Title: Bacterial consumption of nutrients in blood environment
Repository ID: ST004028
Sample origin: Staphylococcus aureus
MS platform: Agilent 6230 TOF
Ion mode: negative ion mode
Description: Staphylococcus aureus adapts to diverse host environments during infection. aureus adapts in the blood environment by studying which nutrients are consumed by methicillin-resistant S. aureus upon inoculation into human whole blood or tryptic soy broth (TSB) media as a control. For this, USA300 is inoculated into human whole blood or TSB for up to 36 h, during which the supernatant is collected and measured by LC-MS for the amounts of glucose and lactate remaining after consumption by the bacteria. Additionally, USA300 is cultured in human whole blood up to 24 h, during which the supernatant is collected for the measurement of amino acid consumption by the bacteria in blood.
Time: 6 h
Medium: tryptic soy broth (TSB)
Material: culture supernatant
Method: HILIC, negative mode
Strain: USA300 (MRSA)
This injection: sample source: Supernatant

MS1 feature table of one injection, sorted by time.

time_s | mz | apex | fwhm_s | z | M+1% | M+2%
68 | 398.040 | 1.1e4 | 10 | - | - | -
68 | 520.178 | 1.0e4 | 5 | - | - | -
68 | 445.157 | 8.0e3 | 8 | - | - | -
68 | 540.167 | 7.9e3 | 8 | - | - | -
69 | 180.981 | 3.9e4 | 9 | - | - | -
69 | 464.164 | 2.9e4 | 4 | - | - | -
69 | 161.008 | 2.7e4 | 4 | - | - | -
69 | 213.008 | 2.5e4 | 9 | - | - | -
69 | 338.088 | 2.1e4 | 7 | - | - | -
69 | 234.993 | 1.8e4 | 12 | - | - | -
69 | 291.998 | 1.7e4 | 5 | - | - | -
69 | 404.133 | 1.5e4 | 9 | - | - | -
69 | 451.166 | 1.5e4 | 6 | - | - | -
69 | 474.180 | 1.3e4 | 8 | - | - | -
69 | 506.164 | 1.1e4 | 8 | - | - | -
69 | 446.155 | 1.1e4 | 8 | - | - | -
69 | 619.231 | 1.0e4 | 4 | - | - | -
69 | 508.175 | 9.9e3 | 4 | - | - | -
69 | 114.933 | 9.7e3 | 15 | - | - | -
69 | 124.952 | 7.6e3 | 10 | - | - | -
69 | 610.211 | 7.4e3 | 4 | - | - | -
70 | 239.983 | 5.0e4 | 15 | - | - | -
70 | 523.126 | 4.4e4 | 3 | - | - | -
70 | 452.100 | 4.3e4 | 4 | - | - | -
70 | 210.993 | 2.8e4 | 9 | - | - | -
70 | 182.998 | 2.7e4 | 13 | - | - | -
70 | 185.003 | 2.6e4 | 4 | - | - | -
70 | 142.992 | 2.6e4 | 5 | - | - | -
70 | 348.100 | 2.5e4 | 7 | - | - | -
70 | 575.206 | 1.9e4 | 4 | - | - | -
70 | 582.194 | 1.8e4 | 4 | - | - | -
70 | 361.121 | 1.8e4 | 11 | - | - | -
70 | 441.119 | 1.8e4 | 6 | - | - | -
70 | 538.167 | 1.7e4 | 5 | - | - | -
70 | 633.244 | 1.7e4 | 4 | - | - | -
70 | 271.045 | 1.7e4 | 6 | - | - | -
70 | 532.201 | 1.6e4 | 5 | - | - | -
70 | 364.028 | 1.5e4 | 4 | - | - | -
70 | 409.132 | 1.3e4 | 4 | - | - | -
70 | 327.078 | 1.2e4 | 6 | - | - | -
70 | 137.968 | 1.0e4 | 13 | - | - | -
70 | 583.190 | 1.0e4 | 5 | - | - | -
71 | 1024.005 | 3.9e4 | 4 | - | - | -
71 | 617.229 | 3.3e4 | 5 | - | - | -
71 | 251.040 | 3.2e4 | 5 | - | - | -
71 | 99.008 | 1.9e4 | 4 | - | - | -
71 | 206.078 | 1.2e4 | 4 | - | - | -
72 | 158.080 | 4.0e4 | 4 | - | - | -
73 | 172.096 | 3.1e4 | 4 | - | - | -
73 | 327.998 | 2.9e4 | 3 | - | - | -
73 | 547.174 | 1.6e4 | 9 | - | - | -
73 | 57.035 | 1.3e4 | 10 | - | - | -
74 | 630.141 | 4.4e4 | 8 | - | - | -
74 | 345.963 | 3.3e4 | 10 | 1 | 23 | -
74 | 130.997 | 1.6e4 | 11 | - | - | -
75 | 855.254 | 2.5e4 | 6 | 1 | 41 | -
75 | 152.989 | 2.0e4 | 7 | - | - | -
75 | 732.261 | 9.2e3 | 4 | - | - | -
76 | 672.236 | 3.8e4 | 4 | - | - | -
76 | 1010.026 | 3.2e4 | 9 | 1 | 28 | -
76 | 1107.047 | 3.0e4 | 8 | - | - | -
76 | 350.095 | 2.9e4 | 4 | - | - | -
76 | 352.093 | 1.6e4 | 7 | - | - | -
76 | 142.049 | 1.5e4 | 8 | - | - | -
76 | 173.091 | 1.4e4 | 5 | - | - | -
76 | 166.964 | 1.2e4 | 8 | - | - | -
76 | 860.311 | 1.2e4 | 11 | 1 | 50 | -
76 | 448.139 | 8.7e3 | 6 | - | - | -
76 | 544.183 | 7.8e3 | 4 | - | - | -
76 | 454.143 | 7.4e3 | 4 | - | - | -
76 | 1085.382 | 5.8e3 | 4 | - | - | -
77 | 257.033 | 4.8e4 | 4 | - | - | -
77 | 197.807 | 4.2e4 | 6 | - | - | -
77 | 205.029 | 4.1e4 | 4 | - | - | -
77 | 196.037 | 3.8e4 | 10 | - | - | -
77 | 110.976 | 3.8e4 | 4 | - | - | -
77 | 434.142 | 3.1e4 | 13 | - | - | -
77 | 375.140 | 3.0e4 | 14 | - | - | -
77 | 232.047 | 2.2e4 | 5 | - | - | -
77 | 215.014 | 2.1e4 | 9 | - | - | -
77 | 138.860 | 2.0e4 | 6 | - | - | -
77 | 221.018 | 1.9e4 | 4 | - | - | -
77 | 178.038 | 1.7e4 | 13 | - | - | -
77 | 768.340 | 1.6e4 | 10 | 1 | 47 | -
77 | 149.996 | 1.5e4 | 7 | - | - | -
77 | 1053.873 | 1.3e4 | 14 | - | - | -
77 | 219.009 | 1.3e4 | 5 | - | - | -
77 | 144.062 | 1.2e4 | 8 | - | - | -
77 | 72.993 | 1.1e4 | 9 | - | - | -
77 | 678.278 | 9.4e3 | 9 | - | - | -
77 | 122.976 | 6.0e3 | 7 | - | - | -
78 | 169.021 | 3.8e4 | 6 | - | - | -
78 | 174.071 | 3.5e4 | 6 | - | - | -
78 | 289.040 | 3.1e4 | 7 | - | - | -
78 | 118.997 | 3.0e4 | 8 | - | - | -
78 | 691.231 | 2.1e4 | 6 | 1 | 37 | -
78 | 635.206 | 1.9e4 | 8 | 1 | 41 | -
78 | 202.066 | 1.6e4 | 4 | - | - | -
78 | 198.032 | 1.5e4 | 9 | - | - | -
78 | 75.008 | 1.5e4 | 9 | - | - | -
78 | 171.020 | 1.4e4 | 5 | - | - | -
78 | 329.020 | 1.3e4 | 5 | - | - | -
78 | 71.014 | 1.3e4 | 9 | - | - | -
78 | 631.147 | 1.2e4 | 6 | - | - | -
78 | 713.215 | 1.2e4 | 5 | - | - | -
78 | 562.191 | 1.2e4 | 9 | - | - | -
78 | 116.034 | 1.1e4 | 8 | - | - | -
78 | 657.189 | 1.0e4 | 5 | - | - | -
78 | 247.046 | 9.1e3 | 6 | - | - | -
78 | 137.984 | 8.3e3 | 4 | - | - | -
78 | 882.290 | 7.7e3 | 6 | - | - | -
78 | 813.260 | 6.7e3 | 9 | - | - | -
79 | 130.048 | 3.4e4 | 11 | - | - | -
79 | 363.106 | 1.7e4 | 6 | - | - | -
79 | 548.174 | 1.5e4 | 12 | - | - | -
79 | 168.021 | 1.1e4 | 6 | - | - | -
79 | 214.022 | 9.9e3 | 8 | - | - | -
79 | 916.342 | 9.7e3 | 9 | 1 | 76 | -
79 | 959.982 | 7.9e3 | 18 | - | - | -
79 | 665.182 | 7.0e3 | 4 | - | - | -
79 | 292.079 | 6.4e3 | 5 | - | - | -
79 | 787.295 | 6.2e3 | 6 | - | - | -
80 | 189.950 | 3.1e4 | 6 | - | - | -
80 | 239.076 | 2.2e4 | 8 | - | - | -
80 | 619.211 | 2.2e4 | 9 | 1 | 38 | -
80 | 1065.926 | 1.1e4 | 8 | - | - | -
80 | 342.047 | 1.0e4 | 11 | - | - | -
80 | 287.094 | 8.9e3 | 8 | - | - | -
80 | 802.307 | 8.3e3 | 12 | - | - | -
80 | 116.925 | 8.3e3 | 15 | - | - | -
80 | 130.928 | 7.7e3 | 10 | - | - | -
80 | 632.233 | 7.2e3 | 13 | - | - | -
81 | 163.025 | 4.2e4 | 12 | - | - | -
81 | 217.048 | 3.5e4 | 8 | - | - | -
81 | 306.080 | 2.5e4 | 8 | - | - | -
81 | 715.278 | 2.1e4 | 14 | 1 | 42 | -
81 | 733.288 | 2.1e4 | 20 | 1 | 45 | -
81 | 401.061 | 1.6e4 | 13 | - | - | -
81 | 317.121 | 1.6e4 | 6 | - | - | -
81 | 149.008 | 1.5e4 | 11 | - | - | -
81 | 455.131 | 9.8e3 | 12 | - | - | -
81 | 773.283 | 9.6e3 | 10 | - | - | -
81 | 844.319 | 7.7e3 | 7 | - | - | -
81 | 544.191 | 6.2e3 | 8 | - | - | -
81 | 706.267 | 6.1e3 | 6 | - | - | -
81 | 735.267 | 6.0e3 | 10 | - | - | -
81 | 102.019 | 5.9e3 | 6 | - | - | -
82 | 276.101 | 3.4e4 | 4 | - | - | -
82 | 390.167 | 1.7e4 | 7 | - | - | -
82 | 207.046 | 1.6e4 | 11 | - | - | -
82 | 419.157 | 1.5e4 | 8 | - | - | -
82 | 160.023 | 1.4e4 | 11 | - | - | -
82 | 345.096 | 1.2e4 | 8 | - | - | -
82 | 333.115 | 1.2e4 | 7 | - | - | -
82 | 428.150 | 8.7e3 | 8 | - | - | -
82 | 533.193 | 7.6e3 | 11 | - | - | -
82 | 633.243 | 7.5e3 | 9 | - | - | -
82 | 462.169 | 6.9e3 | 8 | - | - | -
82 | 800.335 | 6.8e3 | 6 | - | - | -
82 | 302.132 | 6.0e3 | 6 | - | - | -
83 | 774.329 | 5.0e4 | 12 | - | - | -
83 | 392.128 | 3.5e4 | 9 | 1 | 34 | 49
83 | 378.154 | 2.6e4 | 7 | - | - | -
83 | 234.051 | 2.2e4 | 5 | - | - | -
83 | 435.151 | 1.1e4 | 8 | - | - | -
83 | 502.190 | 8.8e3 | 6 | - | - | -
83 | 389.155 | 7.7e3 | 9 | - | - | -
83 | 426.139 | 7.2e3 | 9 | - | - | -
83 | 703.264 | 7.0e3 | 6 | - | - | -
83 | 616.234 | 6.9e3 | 7 | - | - | -
83 | 314.093 | 6.8e3 | 9 | - | - | -
83 | 466.158 | 6.8e3 | 9 | - | - | -
83 | 486.167 | 6.0e3 | 5 | - | - | -
83 | 423.142 | 6.0e3 | 6 | - | - | -
83 | 796.304 | 5.7e3 | 6 | - | - | -
84 | 477.180 | 1.8e4 | 6 | - | - | -
84 | 454.127 | 1.6e4 | 7 | - | - | -
84 | 327.084 | 1.5e4 | 11 | - | - | -
84 | 519.166 | 1.5e4 | 6 | - | - | -
84 | 485.183 | 1.3e4 | 7 | - | - | -
84 | 525.164 | 1.1e4 | 8 | - | - | -
84 | 349.115 | 9.9e3 | 13 | - | - | -
84 | 584.252 | 9.9e3 | 10 | - | - | -
84 | 566.186 | 9.4e3 | 9 | - | - | -
84 | 433.175 | 8.9e3 | 5 | - | - | -
84 | 872.312 | 7.2e3 | 8 | - | - | -
84 | 600.229 | 5.9e3 | 7 | - | - | -
85 | 501.193 | 2.1e4 | 13 | - | - | -
85 | 515.130 | 1.0e4 | 8 | - | - | -
85 | 378.917 | 7.4e3 | 16 | - | - | -
87 | 514.108 | 5.0e4 | 10 | - | - | -
88 | 383.059 | 3.3e4 | 8 | - | - | -
88 | 383.117 | 2.0e4 | 14 | - | - | -
88 | 375.136 | 1.3e4 | 5 | - | - | -
88 | 201.052 | 1.1e4 | 10 | - | - | -
88 | 334.114 | 1.0e4 | 8 | - | - | -
88 | 158.990 | 9.2e3 | 20 | - | - | -
88 | 571.136 | 7.7e3 | 5 | - | - | -
89 | 313.065 | 4.4e4 | 17 | - | - | -
89 | 281.081 | 2.5e4 | 9 | - | - | -
